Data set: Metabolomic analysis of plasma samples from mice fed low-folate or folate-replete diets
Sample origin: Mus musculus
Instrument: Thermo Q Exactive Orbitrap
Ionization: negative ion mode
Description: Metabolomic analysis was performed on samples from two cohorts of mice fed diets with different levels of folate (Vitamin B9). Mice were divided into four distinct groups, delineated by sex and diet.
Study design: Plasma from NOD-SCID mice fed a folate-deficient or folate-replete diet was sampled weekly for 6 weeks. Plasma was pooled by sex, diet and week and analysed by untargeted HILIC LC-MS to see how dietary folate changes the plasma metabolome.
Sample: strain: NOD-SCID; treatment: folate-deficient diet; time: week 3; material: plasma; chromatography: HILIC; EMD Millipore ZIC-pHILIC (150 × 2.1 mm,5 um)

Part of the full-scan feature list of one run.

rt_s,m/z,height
127,295.192,1.1e5
127,170.119,1.1e5
127,307.192,9.1e4
127,297.208,8.6e4
127,235.122,6.9e4
128,187.007,2.8e5
128,285.208,2.7e5
128,169.087,2.0e5
128,405.266,2.0e5
128,245.140,1.8e5
128,195.030,1.6e5
128,153.092,1.3e5
128,270.045,1.3e5
128,183.005,1.1e5
128,197.119,1.0e5
128,111.045,8.6e4
128,240.125,7.1e4
129,142.100,1.6e5
129,203.093,9.6e4
129,184.098,7.7e4
129,102.056,6.4e4
129,99.045,4.6e4
131,216.125,3.3e5
131,256.156,3.1e5
131,163.077,2.8e5
131,127.077,2.7e5
131,205.109,2.6e5
131,263.150,2.4e5
131,258.172,2.2e5
131,243.124,2.2e5
131,269.176,2.2e5
131,271.192,2.0e5
131,273.171,1.9e5
131,199.098,1.9e5
131,149.061,1.8e5
131,153.020,1.7e5
131,213.114,1.7e5
131,380.258,1.7e5
131,236.141,1.7e5
131,303.128,1.5e5
131,325.202,1.5e5
131,231.124,1.4e5
131,197.082,1.4e5
131,99.009,1.4e5
131,227.093,1.4e5
131,299.187,1.3e5
131,173.082,1.3e5
131,376.227,1.2e5
131,227.166,1.2e5
131,193.109,1.2e5
131,227.129,1.2e5
131,154.088,1.1e5
131,188.039,1.1e5
131,211.098,1.0e5
131,244.156,1.0e5
131,215.129,1.0e5
131,285.135,9.9e4
131,471.245,9.4e4
131,229.109,9.1e4
131,181.087,9.1e4
131,269.104,8.4e4
131,246.208,8.1e4
131,225.077,7.9e4
131,201.077,7.7e4
131,329.198,7.6e4
131,271.120,6.6e4
131,139.077,6.2e4
131,259.119,6.1e4
131,199.062,5.8e4
131,151.077,5.6e4
131,137.097,5.3e4
131,231.088,5.2e4
131,261.150,5.2e4
131,305.177,4.9e4
132,825.740,3.3e5
132,255.161,3.3e5
132,315.182,3.0e5
132,267.124,2.2e5
132,443.157,2.1e5
132,236.093,2.1e5
132,321.139,1.9e5
132,301.167,1.5e5
132,219.124,1.5e5
132,170.083,1.2e5
132,298.167,1.2e5
132,228.125,1.2e5
132,215.093,1.2e5
132,213.077,1.1e5
132,217.109,1.1e5
132,311.187,1.1e5
132,241.109,1.0e5
132,429.178,1.0e5
132,297.171,9.9e4
132,163.040,9.7e4
132,214.109,9.4e4
132,239.093,9.2e4
132,332.172,9.1e4
132,135.045,8.5e4
132,243.088,6.9e4
132,153.056,5.1e4
133,261.135,2.9e5
133,267.161,1.9e5
133,202.109,1.7e5
133,400.199,1.2e5
133,229.156,8.9e4
133,491.339,8.1e4
133,193.051,6.8e4
133,700.505,6.8e4
133,242.050,5.4e4
134,243.161,2.3e5
134,339.167,7.9e4
134,328.123,7.1e4
134,143.916,4.1e4
134,98.398,4.0e4
135,295.131,7.4e4
136,321.148,1.6e5
136,182.046,1.6e5
136,317.092,5.2e4
136,557.460,3.3e4
138,169.099,2.5e5
138,105.056,7.9e4
138,140.072,5.9e4
138,149.010,5.2e4
138,328.156,5.0e4
138,164.072,4.3e4
138,311.115,3.9e4
138,833.523,3.6e4
138,860.609,3.1e4
139,144.046,6.1e4
139,723.499,5.7e4
139,152.036,5.6e4
139,275.104,3.7e4
139,672.472,3.1e4
140,412.221,8.9e4
140,248.974,8.8e4
140,232.024,7.1e4
141,146.025,9.7e4
141,214.120,5.9e4
141,767.548,3.1e4
142,242.115,2.7e5
142,832.576,4.0e4
142,871.662,3.8e4
142,132.057,3.3e4
144,169.015,5.5e4
145,199.008,3.1e5
145,112.986,5.4e4
145,130.088,4.5e4
146,416.115,7.8e4
146,172.984,7.0e4
146,173.000,5.2e4
146,133.066,3.8e4
147,93.035,1.9e5
147,118.904,8.3e4
147,116.907,7.6e4
147,94.982,5.2e4
147,166.041,4.2e4
148,137.025,2.1e5
148,134.007,8.6e4
148,173.991,7.0e4
148,224.023,5.4e4
148,342.136,4.5e4
148,586.221,3.5e4
149,136.017,1.8e5
149,149.001,1.2e5
149,196.011,6.9e4
149,188.003,5.0e4
149,141.056,3.7e4
149,875.625,3.5e4
149,874.679,3.3e4
149,239.112,3.1e4
151,138.020,1.4e5
151,164.036,4.4e4
151,194.119,3.1e4
152,153.020,1.6e5
152,143.083,7.2e4
152,93.019,4.6e4
152,259.921,3.2e4
153,74.025,6.3e4
153,227.998,6.2e4
153,92.984,3.9e4
153,193.087,3.0e4
154,180.034,2.8e5
154,171.078,1.9e5
154,287.151,3.0e4
155,126.056,1.8e5
155,187.062,1.6e5
157,165.056,1.4e5
157,161.082,3.7e4
158,242.177,2.9e5
158,125.061,8.6e4
158,291.125,4.3e4
158,147.045,3.2e4
158,212.003,3.1e4
159,277.049,5.5e4
159,161.987,3.5e4
159,179.058,3.1e4
160,202.018,1.6e5
160,169.834,5.5e4
160,83.014,5.5e4
160,229.028,4.5e4
